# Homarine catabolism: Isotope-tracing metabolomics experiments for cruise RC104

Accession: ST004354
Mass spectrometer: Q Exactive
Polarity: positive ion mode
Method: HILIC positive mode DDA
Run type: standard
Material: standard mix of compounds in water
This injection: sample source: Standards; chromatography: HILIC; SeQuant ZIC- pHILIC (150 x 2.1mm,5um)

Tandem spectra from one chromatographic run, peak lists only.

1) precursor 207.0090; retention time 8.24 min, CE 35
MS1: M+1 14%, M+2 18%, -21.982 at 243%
Peak | MZ | INTENSITY
----- | ----- | -----
1 | 207.009 | 999
2 | 184.044 | 175
3 | 120.973 | 80
4 | 143.030 | 50
5 | 162.983 | 43
6 | 204.993 | 40
7 | 88.998 | 35
8 | 62.982 | 35
9 | 99.064 | 35
10 | 128.953 | 34

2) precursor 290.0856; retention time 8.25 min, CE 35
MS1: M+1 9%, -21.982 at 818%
Peak | MZ | INTENSITY
----- | ----- | -----
1 | 174.039 | 999
2 | 290.086 | 222

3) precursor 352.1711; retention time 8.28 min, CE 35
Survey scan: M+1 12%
Peak | MZ | INTENSITY
----- | ----- | -----
1 | 59.061 | 999
2 | 215.862 | 188
3 | 254.012 | 46
4 | 128.954 | 37
5 | 308.023 | 27
6 | 273.148 | 25
7 | 329.056 | 24
8 | 196.021 | 24
9 | 293.115 | 20

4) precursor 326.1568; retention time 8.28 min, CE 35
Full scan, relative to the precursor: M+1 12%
Peak | MZ | INTENSITY
----- | ----- | -----
1 | 152.057 | 999
2 | 59.061 | 638
3 | 268.105 | 37
4 | 227.008 | 25
5 | 84.066 | 21

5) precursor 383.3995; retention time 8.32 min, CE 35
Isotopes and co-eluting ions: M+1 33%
Peak | MZ | INTENSITY
----- | ----- | -----
1 | 218.010 | 999
2 | 193.134 | 520
3 | 313.176 | 513
4 | 218.023 | 464
5 | 128.953 | 303
6 | 92.058 | 257
7 | 299.868 | 235
8 | 90.980 | 223
9 | 117.883 | 222
10 | 121.934 | 214

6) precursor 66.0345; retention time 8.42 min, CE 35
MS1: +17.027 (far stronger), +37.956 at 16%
Peak | MZ | INTENSITY
----- | ----- | -----
1 | 66.035 | 999
2 | 53.003 | 20
3 | 62.194 | 20
4 | 63.972 | 20
5 | 57.307 | 19
6 | 54.243 | 17
7 | 50.923 | 16

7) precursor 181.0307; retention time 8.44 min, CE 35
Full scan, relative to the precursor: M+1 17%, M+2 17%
Peak | MZ | INTENSITY
----- | ----- | -----
1 | 153.009 | 999
2 | 134.999 | 855
3 | 176.025 | 577
4 | 158.015 | 338
5 | 181.031 | 56
6 | 116.988 | 23

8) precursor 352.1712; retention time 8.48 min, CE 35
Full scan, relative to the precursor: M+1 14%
Peak | MZ | INTENSITY
----- | ----- | -----
1 | 59.061 | 999
2 | 128.954 | 40
3 | 220.116 | 28
4 | 122.934 | 26
5 | 202.024 | 26
6 | 64.945 | 26
7 | 60.070 | 24
8 | 189.227 | 23
9 | 106.100 | 23
10 | 144.927 | 23

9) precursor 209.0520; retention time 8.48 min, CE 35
Peak | MZ | INTENSITY
----- | ----- | -----
1 | 145.010 | 999
2 | 163.020 | 911
3 | 140.004 | 231
4 | 121.994 | 210
5 | 168.025 | 198
6 | 186.036 | 163
7 | 186.079 | 126
8 | 205.223 | 115
9 | 196.984 | 114
10 | 159.974 | 106

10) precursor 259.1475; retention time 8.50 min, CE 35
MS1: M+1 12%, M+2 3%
Peak | MZ | INTENSITY
----- | ----- | -----
1 | 216.904 | 999
2 | 235.992 | 834
3 | 212.976 | 710
4 | 112.051 | 449
5 | 217.159 | 293
6 | 254.061 | 292
7 | 231.174 | 271
8 | 188.052 | 239
9 | 213.165 | 238
10 | 189.164 | 231

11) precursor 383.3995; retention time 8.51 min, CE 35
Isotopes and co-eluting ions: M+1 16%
Peak | MZ | INTENSITY
----- | ----- | -----
1 | 215.817 | 999
2 | 193.134 | 488
3 | 215.830 | 485
4 | 205.246 | 200
5 | 381.666 | 189
6 | 303.981 | 174
7 | 378.060 | 173
8 | 76.949 | 169
9 | 59.061 | 160
10 | 119.011 | 156

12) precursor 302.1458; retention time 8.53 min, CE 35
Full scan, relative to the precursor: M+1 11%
Peak | MZ | INTENSITY
----- | ----- | -----
1 | 59.061 | 999
2 | 112.051 | 316
3 | 217.840 | 76
4 | 244.093 | 64
5 | 170.062 | 47
6 | 276.946 | 35

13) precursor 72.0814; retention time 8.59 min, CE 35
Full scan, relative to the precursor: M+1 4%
Peak | MZ | INTENSITY
----- | ----- | -----
1 | 72.081 | 999
2 | 55.055 | 221
3 | 57.058 | 70
4 | 53.039 | 8
5 | 56.050 | 7

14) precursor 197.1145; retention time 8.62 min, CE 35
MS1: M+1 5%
Peak | MZ | INTENSITY
----- | ----- | -----
1 | 150.977 | 999
2 | 132.966 | 410
3 | 168.987 | 343
4 | 173.993 | 185
5 | 173.959 | 72
6 | 152.057 | 67
7 | 192.003 | 63
8 | 124.039 | 59
9 | 174.001 | 52
10 | 180.102 | 49

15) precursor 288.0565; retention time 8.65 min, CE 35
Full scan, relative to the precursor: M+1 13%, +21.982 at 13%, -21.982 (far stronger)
Peak | MZ | INTENSITY
----- | ----- | -----
1 | 156.014 | 999
2 | 288.058 | 144
3 | 192.023 | 136
4 | 216.148 | 86
5 | 128.954 | 35
6 | 106.087 | 32
7 | 174.013 | 28
8 | 112.051 | 24

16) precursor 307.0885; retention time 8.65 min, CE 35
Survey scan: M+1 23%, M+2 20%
Peak | MZ | INTENSITY
----- | ----- | -----
1 | 302.083 | 999
2 | 212.052 | 992
3 | 170.041 | 914
4 | 284.073 | 832
5 | 266.075 | 696
6 | 188.052 | 675
7 | 206.041 | 640
8 | 134.033 | 574
9 | 194.041 | 562
10 | 224.052 | 490

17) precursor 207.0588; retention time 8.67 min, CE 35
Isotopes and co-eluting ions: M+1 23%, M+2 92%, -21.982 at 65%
Peak | MZ | INTENSITY
----- | ----- | -----
1 | 184.043 | 999
2 | 143.030 | 237
3 | 198.971 | 190
4 | 207.060 | 179
5 | 119.019 | 173
6 | 202.056 | 109
7 | 161.047 | 103
8 | 122.023 | 90
9 | 96.034 | 85
10 | 166.033 | 83

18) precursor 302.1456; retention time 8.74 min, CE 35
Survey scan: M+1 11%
Peak | MZ | INTENSITY
----- | ----- | -----
1 | 59.061 | 999
2 | 112.051 | 381
3 | 215.043 | 149
4 | 244.093 | 41

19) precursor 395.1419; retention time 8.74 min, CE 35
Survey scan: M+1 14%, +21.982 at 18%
Peak | MZ | INTENSITY
----- | ----- | -----
1 | 112.051 | 999
2 | 244.093 | 102
3 | 215.172 | 66
4 | 174.039 | 47
5 | 215.159 | 44
6 | 152.057 | 20

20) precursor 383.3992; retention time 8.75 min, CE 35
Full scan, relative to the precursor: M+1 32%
Peak | MZ | INTENSITY
----- | ----- | -----
1 | 193.134 | 999
2 | 358.407 | 457
3 | 227.034 | 441
4 | 222.089 | 407
5 | 128.954 | 398
6 | 295.105 | 386
7 | 177.944 | 365
8 | 204.030 | 355
9 | 251.920 | 341

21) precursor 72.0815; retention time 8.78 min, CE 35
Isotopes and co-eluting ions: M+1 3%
Peak | MZ | INTENSITY
----- | ----- | -----
1 | 72.082 | 999
2 | 55.055 | 240
3 | 57.058 | 66
4 | 56.050 | 7
5 | 53.039 | 5

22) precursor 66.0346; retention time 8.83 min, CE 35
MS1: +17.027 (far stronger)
Peak | MZ | INTENSITY
----- | ----- | -----
1 | 66.035 | 999
2 | 60.075 | 20
3 | 61.086 | 19
4 | 56.556 | 17

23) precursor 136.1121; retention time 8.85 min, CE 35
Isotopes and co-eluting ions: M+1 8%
Peak | MZ | INTENSITY
----- | ----- | -----
1 | 136.112 | 999
2 | 121.089 | 18

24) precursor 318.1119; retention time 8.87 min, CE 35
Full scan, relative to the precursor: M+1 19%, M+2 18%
Peak | MZ | INTENSITY
----- | ----- | -----
1 | 313.107 | 999
2 | 290.091 | 729
3 | 295.096 | 610
4 | 248.044 | 427
5 | 215.085 | 366
6 | 254.033 | 249
7 | 318.112 | 249
8 | 270.065 | 211
9 | 294.924 | 197
10 | 215.071 | 179

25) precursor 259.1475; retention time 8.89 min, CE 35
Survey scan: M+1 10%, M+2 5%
Peak | MZ | INTENSITY
----- | ----- | -----
1 | 212.976 | 999
2 | 235.992 | 761
3 | 112.051 | 261
4 | 217.159 | 163
5 | 236.052 | 159
6 | 170.041 | 149
7 | 254.063 | 103
8 | 125.891 | 99
9 | 188.053 | 99
10 | 76.974 | 91

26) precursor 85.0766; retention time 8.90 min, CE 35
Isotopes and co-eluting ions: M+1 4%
Peak | MZ | INTENSITY
----- | ----- | -----
1 | 85.077 | 999
2 | 58.066 | 205
3 | 68.050 | 100
4 | 65.055 | 8

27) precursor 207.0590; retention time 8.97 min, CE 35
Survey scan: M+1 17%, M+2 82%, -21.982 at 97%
Peak | MZ | INTENSITY
----- | ----- | -----
1 | 184.043 | 999
2 | 198.971 | 355
3 | 143.030 | 190
4 | 207.059 | 133
5 | 121.973 | 89
6 | 160.045 | 79
7 | 68.006 | 74
8 | 71.938 | 62
9 | 163.978 | 57

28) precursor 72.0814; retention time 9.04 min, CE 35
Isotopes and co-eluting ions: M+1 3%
Peak | MZ | INTENSITY
----- | ----- | -----
1 | 72.081 | 999
2 | 55.055 | 244
3 | 57.058 | 78
4 | 56.050 | 7
5 | 53.039 | 6

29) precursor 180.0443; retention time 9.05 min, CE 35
Peak | MZ | INTENSITY
----- | ----- | -----
1 | 153.009 | 999
2 | 134.999 | 733
3 | 176.026 | 493
4 | 158.015 | 328
5 | 116.988 | 34

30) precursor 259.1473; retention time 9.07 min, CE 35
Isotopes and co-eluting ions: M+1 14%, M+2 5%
Peak | MZ | INTENSITY
----- | ----- | -----
1 | 212.976 | 999
2 | 235.992 | 762
3 | 215.979 | 446
4 | 231.174 | 180
5 | 217.159 | 178
6 | 199.148 | 90
7 | 171.117 | 85
8 | 212.132 | 70
9 | 57.071 | 69
10 | 219.963 | 68

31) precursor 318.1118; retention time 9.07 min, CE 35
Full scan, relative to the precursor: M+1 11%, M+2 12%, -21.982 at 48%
Peak | MZ | INTENSITY
----- | ----- | -----
1 | 313.106 | 999
2 | 295.096 | 713
3 | 290.091 | 688
4 | 248.044 | 394
5 | 254.033 | 255
6 | 318.112 | 197
7 | 272.080 | 191
8 | 288.075 | 180
9 | 294.924 | 171
10 | 270.064 | 168

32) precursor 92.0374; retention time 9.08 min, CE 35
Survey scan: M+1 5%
Peak | MZ | INTENSITY
----- | ----- | -----
1 | 52.019 | 999
2 | 65.027 | 207
3 | 92.038 | 92
4 | 66.022 | 85
5 | 65.985 | 79

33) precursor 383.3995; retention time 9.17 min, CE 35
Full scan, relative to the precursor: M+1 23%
Peak | MZ | INTENSITY
----- | ----- | -----
1 | 193.133 | 999
2 | 263.055 | 448
3 | 313.176 | 364
4 | 314.931 | 336
5 | 76.998 | 324
6 | 322.393 | 304
7 | 106.080 | 298
8 | 257.221 | 295
9 | 61.897 | 289
10 | 330.051 | 287

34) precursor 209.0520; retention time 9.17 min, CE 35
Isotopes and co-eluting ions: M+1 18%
Peak | MZ | INTENSITY
----- | ----- | -----
1 | 145.010 | 999
2 | 163.020 | 872
3 | 186.078 | 256
4 | 145.028 | 195
5 | 168.025 | 191
6 | 195.222 | 185
7 | 204.090 | 145

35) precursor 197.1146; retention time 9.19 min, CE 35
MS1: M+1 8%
Peak | MZ | INTENSITY
----- | ----- | -----
1 | 150.977 | 999
2 | 132.966 | 485
3 | 168.987 | 324
4 | 173.993 | 211
5 | 173.959 | 64
6 | 192.003 | 61
7 | 155.982 | 51
8 | 124.040 | 46
9 | 180.102 | 36
10 | 114.956 | 34

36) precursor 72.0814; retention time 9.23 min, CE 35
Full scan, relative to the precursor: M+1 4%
Peak | MZ | INTENSITY
----- | ----- | -----
1 | 72.081 | 999
2 | 55.055 | 230
3 | 57.058 | 70
4 | 56.050 | 9
5 | 53.039 | 6

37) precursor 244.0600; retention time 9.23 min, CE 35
Peak | MZ | INTENSITY
----- | ----- | -----
1 | 198.028 | 999
2 | 221.044 | 810
3 | 112.051 | 355
4 | 196.013 | 289
5 | 226.107 | 209
6 | 203.034 | 208
7 | 244.060 | 181
8 | 198.113 | 135
9 | 216.249 | 132
10 | 226.069 | 89

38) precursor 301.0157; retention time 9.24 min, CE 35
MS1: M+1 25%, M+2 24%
Peak | MZ | INTENSITY
----- | ----- | -----
1 | 278.001 | 999
2 | 254.987 | 695
3 | 259.991 | 221
4 | 277.971 | 214
5 | 234.959 | 141
6 | 301.017 | 131
7 | 162.020 | 94
8 | 240.232 | 76
9 | 272.997 | 74
10 | 254.945 | 54

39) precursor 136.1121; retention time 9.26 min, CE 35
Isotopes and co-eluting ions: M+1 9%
Peak | MZ | INTENSITY
----- | ----- | -----
1 | 136.112 | 999
2 | 121.089 | 21

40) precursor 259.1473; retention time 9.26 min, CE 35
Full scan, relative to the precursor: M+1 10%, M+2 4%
Peak | MZ | INTENSITY
----- | ----- | -----
1 | 212.976 | 999
2 | 235.992 | 832
3 | 217.977 | 204
4 | 217.159 | 169
5 | 230.987 | 101
6 | 59.996 | 72
7 | 242.061 | 70
8 | 189.164 | 66
9 | 123.873 | 65

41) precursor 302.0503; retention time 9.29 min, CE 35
Peak | MZ | INTENSITY
----- | ----- | -----
1 | 256.019 | 999
2 | 279.034 | 470
3 | 255.988 | 240
4 | 254.003 | 233
5 | 278.966 | 222
6 | 279.003 | 221
7 | 238.008 | 145
8 | 212.977 | 133
9 | 302.051 | 83
10 | 274.030 | 69

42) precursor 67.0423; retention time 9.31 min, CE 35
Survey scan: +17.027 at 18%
Peak | MZ | INTENSITY
----- | ----- | -----
1 | 67.042 | 999
2 | 65.091 | 795
3 | 65.021 | 708
4 | 56.050 | 684
5 | 62.609 | 681
6 | 65.137 | 655
7 | 60.357 | 649
8 | 55.440 | 626
9 | 62.605 | 610
10 | 65.453 | 595

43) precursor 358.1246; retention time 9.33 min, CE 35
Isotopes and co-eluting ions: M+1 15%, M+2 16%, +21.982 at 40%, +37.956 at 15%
Peak | MZ | INTENSITY
----- | ----- | -----
1 | 335.109 | 999
2 | 215.079 | 378
3 | 187.057 | 300
4 | 271.093 | 200
5 | 313.175 | 193
6 | 289.103 | 180
7 | 317.098 | 161
8 | 353.120 | 139
9 | 245.114 | 128
10 | 273.109 | 125

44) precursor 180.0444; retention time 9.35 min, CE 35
Peak | MZ | INTENSITY
----- | ----- | -----
1 | 153.009 | 999
2 | 134.999 | 799
3 | 176.025 | 517
4 | 158.015 | 347
5 | 140.038 | 93
6 | 116.989 | 34

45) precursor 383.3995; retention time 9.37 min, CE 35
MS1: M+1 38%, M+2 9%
Peak | MZ | INTENSITY
----- | ----- | -----
1 | 219.106 | 999
2 | 334.961 | 493
3 | 193.134 | 459
4 | 263.055 | 429
5 | 314.931 | 355
6 | 290.927 | 337
7 | 378.005 | 284
8 | 222.028 | 265
9 | 266.958 | 262
10 | 265.033 | 230

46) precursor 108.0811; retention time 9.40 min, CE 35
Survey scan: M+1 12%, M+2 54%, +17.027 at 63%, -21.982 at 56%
Peak | MZ | INTENSITY
----- | ----- | -----
1 | 108.081 | 999
2 | 65.039 | 12

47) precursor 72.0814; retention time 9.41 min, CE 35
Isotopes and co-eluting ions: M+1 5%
Peak | MZ | INTENSITY
----- | ----- | -----
1 | 72.081 | 999
2 | 55.055 | 230
3 | 57.058 | 78
4 | 56.050 | 8

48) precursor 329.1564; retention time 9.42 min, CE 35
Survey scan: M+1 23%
Peak | MZ | INTENSITY
----- | ----- | -----
1 | 276.946 | 999
2 | 302.925 | 848
3 | 293.258 | 589
4 | 276.233 | 475
5 | 128.954 | 467
6 | 152.057 | 316
7 | 227.008 | 212
8 | 65.065 | 192
9 | 286.944 | 166
10 | 294.241 | 166

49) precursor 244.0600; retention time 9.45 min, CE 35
Peak | MZ | INTENSITY
----- | ----- | -----
1 | 198.028 | 999
2 | 221.044 | 817
3 | 226.107 | 361
4 | 112.051 | 266
5 | 198.113 | 240
6 | 196.012 | 236
7 | 203.033 | 199
8 | 244.060 | 148
9 | 216.039 | 106
10 | 180.018 | 98

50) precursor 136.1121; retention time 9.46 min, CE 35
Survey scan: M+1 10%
Peak | MZ | INTENSITY
----- | ----- | -----
1 | 136.112 | 999
2 | 121.089 | 23

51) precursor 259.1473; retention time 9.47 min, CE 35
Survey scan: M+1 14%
Peak | MZ | INTENSITY
----- | ----- | -----
1 | 212.976 | 999
2 | 235.992 | 746
3 | 215.200 | 468
4 | 215.187 | 321
5 | 217.159 | 230
6 | 130.087 | 108
7 | 189.164 | 90
8 | 158.147 | 86
9 | 235.956 | 76
10 | 150.914 | 75

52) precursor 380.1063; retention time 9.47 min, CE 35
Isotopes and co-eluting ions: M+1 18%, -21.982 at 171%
Peak | MZ | INTENSITY
----- | ----- | -----
1 | 357.091 | 999
2 | 295.090 | 227
3 | 380.106 | 152
4 | 339.079 | 133
5 | 313.101 | 46
6 | 311.086 | 46
7 | 128.954 | 37
8 | 293.075 | 36
9 | 209.039 | 35
10 | 335.109 | 31

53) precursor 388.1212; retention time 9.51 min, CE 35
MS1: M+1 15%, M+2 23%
Peak | MZ | INTENSITY
----- | ----- | -----
1 | 210.047 | 999
2 | 233.063 | 795
3 | 228.058 | 719
4 | 152.057 | 668
5 | 365.105 | 577
6 | 251.074 | 300
7 | 342.090 | 248
8 | 324.079 | 201
9 | 276.057 | 192
10 | 294.068 | 141

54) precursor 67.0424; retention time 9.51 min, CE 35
Peak | MZ | INTENSITY
----- | ----- | -----
1 | 56.176 | 999
2 | 61.518 | 903
3 | 58.449 | 853
4 | 67.042 | 845
5 | 63.248 | 822
6 | 58.548 | 796

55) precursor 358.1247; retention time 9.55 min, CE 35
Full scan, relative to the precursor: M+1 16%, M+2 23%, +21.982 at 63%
Peak | MZ | INTENSITY
----- | ----- | -----
1 | 335.109 | 999
2 | 187.056 | 363
3 | 271.093 | 206
4 | 317.098 | 200
5 | 289.103 | 191
6 | 245.114 | 103
7 | 353.119 | 103
8 | 307.114 | 101
9 | 273.108 | 83
10 | 358.125 | 74

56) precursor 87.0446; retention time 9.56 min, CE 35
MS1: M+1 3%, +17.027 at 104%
Peak | MZ | INTENSITY
----- | ----- | -----
1 | 87.045 | 999
2 | 70.066 | 676
3 | 53.039 | 18
4 | 58.066 | 16

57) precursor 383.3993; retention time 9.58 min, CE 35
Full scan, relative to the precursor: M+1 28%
Peak | MZ | INTENSITY
----- | ----- | -----
1 | 193.134 | 999
2 | 218.758 | 986
3 | 218.745 | 589
4 | 360.091 | 476
5 | 332.654 | 314
6 | 84.082 | 302
7 | 313.177 | 299
8 | 92.916 | 296

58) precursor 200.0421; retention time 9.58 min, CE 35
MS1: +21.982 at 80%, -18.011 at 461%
Peak | MZ | INTENSITY
----- | ----- | -----
1 | 177.026 | 999
2 | 159.016 | 873
3 | 136.000 | 709
4 | 113.108 | 611
5 | 194.988 | 591
6 | 154.011 | 589
7 | 176.024 | 465
8 | 81.071 | 432
9 | 106.899 | 424
10 | 67.885 | 413

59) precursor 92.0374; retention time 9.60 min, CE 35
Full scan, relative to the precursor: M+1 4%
Peak | MZ | INTENSITY
----- | ----- | -----
1 | 52.019 | 999
2 | 92.037 | 166
3 | 65.027 | 144
4 | 73.961 | 95
5 | 78.917 | 83

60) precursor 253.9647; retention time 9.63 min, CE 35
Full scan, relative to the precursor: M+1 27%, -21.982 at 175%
Peak | MZ | INTENSITY
----- | ----- | -----
1 | 230.949 | 999
2 | 212.938 | 923
3 | 253.964 | 211
4 | 248.947 | 139
5 | 223.932 | 77
6 | 227.010 | 76
7 | 147.971 | 72
8 | 63.031 | 71
9 | 169.181 | 69

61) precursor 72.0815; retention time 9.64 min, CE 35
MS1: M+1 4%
Peak | MZ | INTENSITY
----- | ----- | -----
1 | 72.081 | 999
2 | 55.055 | 222
3 | 57.058 | 72
4 | 56.050 | 7

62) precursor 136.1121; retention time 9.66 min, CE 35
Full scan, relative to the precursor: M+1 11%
Peak | MZ | INTENSITY
----- | ----- | -----
1 | 136.112 | 999
2 | 121.089 | 22

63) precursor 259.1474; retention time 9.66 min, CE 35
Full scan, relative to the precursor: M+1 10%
Peak | MZ | INTENSITY
----- | ----- | -----
1 | 212.976 | 999
2 | 235.992 | 697
3 | 216.889 | 237
4 | 216.876 | 150
5 | 217.159 | 114
6 | 235.954 | 69
7 | 217.124 | 63
8 | 92.042 | 53
9 | 76.921 | 51
10 | 173.118 | 48

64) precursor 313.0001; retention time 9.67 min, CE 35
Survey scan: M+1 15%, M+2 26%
Peak | MZ | INTENSITY
----- | ----- | -----
1 | 91.055 | 999
2 | 149.024 | 262
3 | 176.025 | 252
4 | 193.134 | 212
5 | 128.954 | 189
6 | 286.906 | 146
7 | 158.015 | 123
8 | 289.941 | 119
9 | 56.050 | 114
10 | 192.807 | 101

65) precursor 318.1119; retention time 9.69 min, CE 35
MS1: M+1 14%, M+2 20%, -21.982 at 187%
Peak | MZ | INTENSITY
----- | ----- | -----
1 | 313.106 | 999
2 | 290.090 | 643
3 | 295.096 | 539
4 | 248.044 | 410
5 | 254.033 | 242
6 | 318.113 | 212
7 | 270.065 | 190
8 | 294.925 | 136
9 | 230.033 | 129
10 | 288.075 | 129

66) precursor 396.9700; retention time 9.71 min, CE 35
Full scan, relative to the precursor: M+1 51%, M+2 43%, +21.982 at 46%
Peak | MZ | INTENSITY
----- | ----- | -----
1 | 216.005 | 999
2 | 282.204 | 799
3 | 371.395 | 719
4 | 170.853 | 713
5 | 161.913 | 712
6 | 337.839 | 624
7 | 103.983 | 616
8 | 273.033 | 611

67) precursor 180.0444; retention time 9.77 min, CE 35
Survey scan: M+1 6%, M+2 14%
Peak | MZ | INTENSITY
----- | ----- | -----
1 | 153.009 | 999
2 | 134.999 | 776
3 | 176.025 | 538
4 | 158.015 | 319
5 | 116.989 | 36

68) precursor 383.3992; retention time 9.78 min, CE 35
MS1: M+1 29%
Peak | MZ | INTENSITY
----- | ----- | -----
1 | 266.958 | 999
2 | 193.134 | 823
3 | 316.906 | 639
4 | 197.200 | 519
5 | 138.099 | 446
6 | 259.740 | 445
7 | 156.803 | 409
8 | 56.082 | 393

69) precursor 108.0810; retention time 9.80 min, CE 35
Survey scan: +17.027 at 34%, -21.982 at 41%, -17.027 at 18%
Peak | MZ | INTENSITY
----- | ----- | -----
1 | 108.081 | 999
2 | 73.802 | 17
3 | 70.758 | 15
4 | 65.152 | 14
5 | 93.058 | 14
6 | 63.424 | 13
7 | 73.762 | 12
8 | 55.870 | 12
9 | 66.695 | 11

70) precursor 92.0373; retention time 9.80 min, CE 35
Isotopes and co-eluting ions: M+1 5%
Peak | MZ | INTENSITY
----- | ----- | -----
1 | 52.019 | 999
2 | 65.027 | 190
3 | 92.038 | 105
4 | 60.765 | 66
5 | 63.135 | 50

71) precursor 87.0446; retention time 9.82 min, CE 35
Peak | MZ | INTENSITY
----- | ----- | -----
1 | 87.045 | 999
2 | 70.066 | 974
3 | 58.066 | 30

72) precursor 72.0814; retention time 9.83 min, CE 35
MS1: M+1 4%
Peak | MZ | INTENSITY
----- | ----- | -----
1 | 72.081 | 999
2 | 55.055 | 215
3 | 57.058 | 66
4 | 56.050 | 10

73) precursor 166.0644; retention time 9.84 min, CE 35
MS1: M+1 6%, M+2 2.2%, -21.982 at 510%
Peak | MZ | INTENSITY
----- | ----- | -----
1 | 143.030 | 999
2 | 100.025 | 730
3 | 102.022 | 693
4 | 120.033 | 604
5 | 118.035 | 563
6 | 161.041 | 302
7 | 120.014 | 287
8 | 138.025 | 128
9 | 125.038 | 104
10 | 82.014 | 79

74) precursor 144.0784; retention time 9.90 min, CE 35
Peak | MZ | INTENSITY
----- | ----- | -----
1 | 98.080 | 999
2 | 97.077 | 206
3 | 102.075 | 82
4 | 69.054 | 47
5 | 101.071 | 45
6 | 68.050 | 27

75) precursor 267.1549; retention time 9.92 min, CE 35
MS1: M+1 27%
Peak | MZ | INTENSITY
----- | ----- | -----
1 | 192.026 | 999
2 | 204.087 | 985
3 | 98.985 | 886
4 | 221.053 | 766
5 | 217.960 | 697
6 | 226.994 | 533
7 | 194.945 | 462
8 | 191.026 | 387
9 | 138.055 | 379
10 | 141.132 | 317

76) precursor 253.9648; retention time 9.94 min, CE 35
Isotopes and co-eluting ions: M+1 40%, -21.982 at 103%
Peak | MZ | INTENSITY
----- | ----- | -----
1 | 230.949 | 999
2 | 212.939 | 890
3 | 218.903 | 306
4 | 253.965 | 222
5 | 248.946 | 166
6 | 77.024 | 55
7 | 237.004 | 54
8 | 75.960 | 53
9 | 201.119 | 53
10 | 248.960 | 51

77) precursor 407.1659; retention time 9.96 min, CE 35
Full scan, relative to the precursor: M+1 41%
Peak | MZ | INTENSITY
----- | ----- | -----
1 | 138.055 | 999
2 | 204.087 | 593
3 | 126.055 | 536
4 | 168.066 | 223
5 | 84.045 | 213
6 | 186.076 | 157
7 | 144.066 | 122
8 | 96.045 | 84
9 | 222.097 | 48
10 | 98.060 | 46

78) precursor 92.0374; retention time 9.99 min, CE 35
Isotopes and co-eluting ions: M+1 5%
Peak | MZ | INTENSITY
----- | ----- | -----
1 | 52.019 | 999
2 | 65.027 | 191
3 | 92.038 | 145

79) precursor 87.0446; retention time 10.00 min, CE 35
Peak | MZ | INTENSITY
----- | ----- | -----
1 | 70.066 | 999
2 | 87.045 | 556
3 | 58.066 | 29

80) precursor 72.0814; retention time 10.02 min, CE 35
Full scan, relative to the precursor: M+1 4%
Peak | MZ | INTENSITY
----- | ----- | -----
1 | 72.081 | 999
2 | 55.055 | 214
3 | 57.058 | 76
4 | 56.050 | 8

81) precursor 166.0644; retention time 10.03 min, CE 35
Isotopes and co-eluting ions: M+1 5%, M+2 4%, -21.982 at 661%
Peak | MZ | INTENSITY
----- | ----- | -----
1 | 143.030 | 999
2 | 100.025 | 804
3 | 102.022 | 745
4 | 120.033 | 654
5 | 118.035 | 611
6 | 161.041 | 344
7 | 120.014 | 290
8 | 138.025 | 111
9 | 82.014 | 87
10 | 125.038 | 87

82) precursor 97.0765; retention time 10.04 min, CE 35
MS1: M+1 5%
Peak | MZ | INTENSITY
----- | ----- | -----
1 | 97.076 | 999
2 | 68.050 | 958
3 | 56.050 | 129
4 | 70.066 | 43

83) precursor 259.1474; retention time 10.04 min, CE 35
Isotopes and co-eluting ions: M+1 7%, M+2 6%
Peak | MZ | INTENSITY
----- | ----- | -----
1 | 212.976 | 999
2 | 235.992 | 879
3 | 254.003 | 152
4 | 217.159 | 104
5 | 217.994 | 74
6 | 110.928 | 68
7 | 231.174 | 65
8 | 230.987 | 62
9 | 141.165 | 62
10 | 58.048 | 62

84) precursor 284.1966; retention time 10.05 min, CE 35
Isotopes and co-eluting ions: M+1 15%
Peak | MZ | INTENSITY
----- | ----- | -----
1 | 152.057 | 999
2 | 239.139 | 125
3 | 214.097 | 44
4 | 279.043 | 32
5 | 136.062 | 31
6 | 128.954 | 25
7 | 262.170 | 22
8 | 248.294 | 20

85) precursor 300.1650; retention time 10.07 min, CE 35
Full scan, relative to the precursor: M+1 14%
Peak | MZ | INTENSITY
----- | ----- | -----
1 | 254.003 | 999
2 | 277.019 | 400
3 | 276.986 | 226
4 | 220.250 | 161
5 | 272.012 | 106
6 | 220.264 | 90
7 | 235.993 | 87
8 | 62.061 | 64
9 | 70.921 | 54
10 | 271.965 | 52

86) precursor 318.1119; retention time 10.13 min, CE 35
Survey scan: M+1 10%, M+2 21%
Peak | MZ | INTENSITY
----- | ----- | -----
1 | 313.106 | 999
2 | 295.096 | 686
3 | 290.091 | 656
4 | 248.044 | 430
5 | 254.033 | 241
6 | 270.065 | 185
7 | 288.075 | 163
8 | 272.043 | 154
9 | 318.112 | 148
10 | 272.080 | 137

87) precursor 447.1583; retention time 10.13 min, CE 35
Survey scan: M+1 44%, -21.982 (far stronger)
Peak | MZ | INTENSITY
----- | ----- | -----
1 | 447.159 | 999
2 | 327.103 | 115
3 | 346.112 | 93
4 | 226.069 | 93
5 | 429.147 | 89
6 | 286.076 | 82
7 | 244.066 | 67
8 | 226.056 | 62
9 | 262.077 | 57
10 | 244.080 | 46

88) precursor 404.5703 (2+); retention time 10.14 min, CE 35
Peak | MZ | INTENSITY
----- | ----- | -----
1 | 136.062 | 999
2 | 381.045 | 260
3 | 559.048 | 86
4 | 363.034 | 64
5 | 479.080 | 61
6 | 382.047 | 48
7 | 81.034 | 32
8 | 461.073 | 30
9 | 379.032 | 29
10 | 388.050 | 29

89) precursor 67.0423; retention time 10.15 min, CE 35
Peak | MZ | INTENSITY
----- | ----- | -----
1 | 67.042 | 999
2 | 50.079 | 575
3 | 55.255 | 506
4 | 51.073 | 478

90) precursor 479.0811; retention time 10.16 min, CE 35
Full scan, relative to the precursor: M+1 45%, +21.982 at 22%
Peak | MZ | INTENSITY
----- | ----- | -----
1 | 343.089 | 999
2 | 381.045 | 939
3 | 399.128 | 748
4 | 423.055 | 718
5 | 215.172 | 643
6 | 405.044 | 586
7 | 301.077 | 525
8 | 214.098 | 439
9 | 363.034 | 255
10 | 267.088 | 253

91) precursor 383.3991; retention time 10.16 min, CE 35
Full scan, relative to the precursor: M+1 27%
Peak | MZ | INTENSITY
----- | ----- | -----
1 | 315.966 | 999
2 | 193.134 | 653
3 | 357.956 | 523
4 | 333.975 | 376
5 | 356.959 | 333
6 | 315.945 | 324
7 | 105.139 | 267
8 | 56.051 | 243
9 | 295.168 | 235
10 | 335.873 | 229

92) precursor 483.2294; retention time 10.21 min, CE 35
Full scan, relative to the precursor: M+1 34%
Peak | MZ | INTENSITY
----- | ----- | -----
1 | 59.061 | 999
2 | 216.854 | 213
3 | 301.996 | 43
4 | 332.950 | 33
5 | 204.087 | 31
6 | 245.296 | 28
7 | 162.088 | 27
8 | 67.054 | 27
9 | 196.032 | 26
10 | 54.920 | 26

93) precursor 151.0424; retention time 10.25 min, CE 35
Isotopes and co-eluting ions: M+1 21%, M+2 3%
Peak | MZ | INTENSITY
----- | ----- | -----
1 | 79.022 | 999
2 | 151.042 | 125
3 | 73.029 | 20

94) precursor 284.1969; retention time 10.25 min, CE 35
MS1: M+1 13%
Peak | MZ | INTENSITY
----- | ----- | -----
1 | 152.057 | 999
2 | 239.139 | 192
3 | 214.098 | 181
4 | 186.103 | 80
5 | 193.133 | 80
6 | 260.103 | 69
7 | 227.037 | 68
8 | 237.993 | 62
9 | 271.829 | 60
10 | 76.903 | 58

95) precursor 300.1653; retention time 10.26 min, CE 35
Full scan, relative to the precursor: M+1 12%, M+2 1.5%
Peak | MZ | INTENSITY
----- | ----- | -----
1 | 254.003 | 999
2 | 277.018 | 281
3 | 276.986 | 170
4 | 235.992 | 64
5 | 255.004 | 45
6 | 273.218 | 32
7 | 272.014 | 31
8 | 237.869 | 31
9 | 279.349 | 29
10 | 258.975 | 28

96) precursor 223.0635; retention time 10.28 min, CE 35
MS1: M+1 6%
Peak | MZ | INTENSITY
----- | ----- | -----
1 | 79.022 | 999
2 | 223.063 | 330
3 | 73.029 | 131
4 | 55.019 | 36
5 | 196.938 | 28
6 | 176.989 | 24
7 | 63.998 | 22
8 | 196.973 | 20

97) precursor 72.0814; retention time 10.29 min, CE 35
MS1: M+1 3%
Peak | MZ | INTENSITY
----- | ----- | -----
1 | 72.081 | 999
2 | 55.055 | 216
3 | 57.058 | 81
4 | 56.050 | 7

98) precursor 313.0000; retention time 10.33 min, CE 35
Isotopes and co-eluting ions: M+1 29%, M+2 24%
Peak | MZ | INTENSITY
----- | ----- | -----
1 | 91.055 | 999
2 | 215.978 | 702
3 | 149.023 | 346
4 | 176.026 | 338
5 | 158.015 | 258
6 | 215.991 | 223
7 | 193.134 | 188
8 | 128.954 | 156
9 | 289.941 | 152
10 | 56.050 | 117

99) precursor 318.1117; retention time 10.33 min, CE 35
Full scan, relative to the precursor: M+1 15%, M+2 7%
Peak | MZ | INTENSITY
----- | ----- | -----
1 | 313.106 | 999
2 | 290.091 | 663
3 | 295.098 | 612
4 | 248.044 | 468
5 | 277.076 | 406
6 | 254.033 | 199
7 | 272.044 | 184
8 | 318.112 | 175
9 | 270.065 | 168
10 | 187.045 | 160

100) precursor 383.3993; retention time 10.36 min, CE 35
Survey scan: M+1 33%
Peak | MZ | INTENSITY
----- | ----- | -----
1 | 315.965 | 999
2 | 357.955 | 674
3 | 333.976 | 638
4 | 356.960 | 549
5 | 193.133 | 504
6 | 316.967 | 466
7 | 128.954 | 462
8 | 74.080 | 385
9 | 70.950 | 376
10 | 266.958 | 350
